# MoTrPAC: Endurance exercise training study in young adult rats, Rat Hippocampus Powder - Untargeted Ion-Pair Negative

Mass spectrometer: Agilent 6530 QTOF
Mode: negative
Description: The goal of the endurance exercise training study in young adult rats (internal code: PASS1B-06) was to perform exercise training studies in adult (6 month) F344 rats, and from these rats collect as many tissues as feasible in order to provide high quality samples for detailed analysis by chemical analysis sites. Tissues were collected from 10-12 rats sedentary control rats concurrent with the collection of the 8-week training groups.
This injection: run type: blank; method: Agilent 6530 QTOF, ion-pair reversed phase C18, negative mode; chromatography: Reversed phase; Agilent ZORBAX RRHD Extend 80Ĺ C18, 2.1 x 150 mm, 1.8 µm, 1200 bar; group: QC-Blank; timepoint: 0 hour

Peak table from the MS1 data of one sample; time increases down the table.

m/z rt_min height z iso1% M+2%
911.994 14.39 1.4e3 - - -
972.997 14.39 1.4e3 - - -
964.989 14.39 1.3e3 - - -
926.010 14.39 1.2e3 - - -
905.005 14.39 1.1e3 - - -
475.314 14.39 1.0e3 - - -
922.013 14.39 9.9e2 - - -
1140.013 14.41 2.1e3 - - -
1050.016 14.41 2.0e3 - - -
1127.000 14.41 2.0e3 - - -
1030.006 14.41 1.9e3 - - -
1198.016 14.41 1.8e3 - - -
1034.999 14.41 1.7e3 - - -
884.006 14.41 1.5e3 - - -
919.993 14.41 1.4e3 1 79 -
957.172 14.41 1.4e3 - - -
1042.146 14.41 1.2e3 - - -
280.151 14.41 1.0e3 - - -
873.994 14.41 9.3e2 - - -
886.008 14.41 9.2e2 - - -
864.002 14.41 8.8e2 - - -
543.299 14.41 8.8e2 - - -
881.993 14.41 8.5e2 - - -
513.297 14.41 7.9e2 - - -
131.941 14.41 7.8e2 - - -
977.996 14.42 2.1e3 - - -
1158.021 14.42 1.9e3 - - -
1132.995 14.42 1.7e3 - - -
1001.995 14.42 1.6e3 - - -
1041.000 14.42 1.6e3 - - -
1107.004 14.42 1.6e3 - - -
1012.999 14.42 1.5e3 - - -
1060.999 14.42 1.5e3 - - -
1188.160 14.42 1.2e3 - - -
998.990 14.42 1.2e3 - - -
899.992 14.42 1.2e3 - - -
1103.184 14.42 1.1e3 - - -
879.995 14.42 9.2e2 - - -
510.310 14.42 7.7e2 - - -
1075.999 14.44 1.9e3 - - -
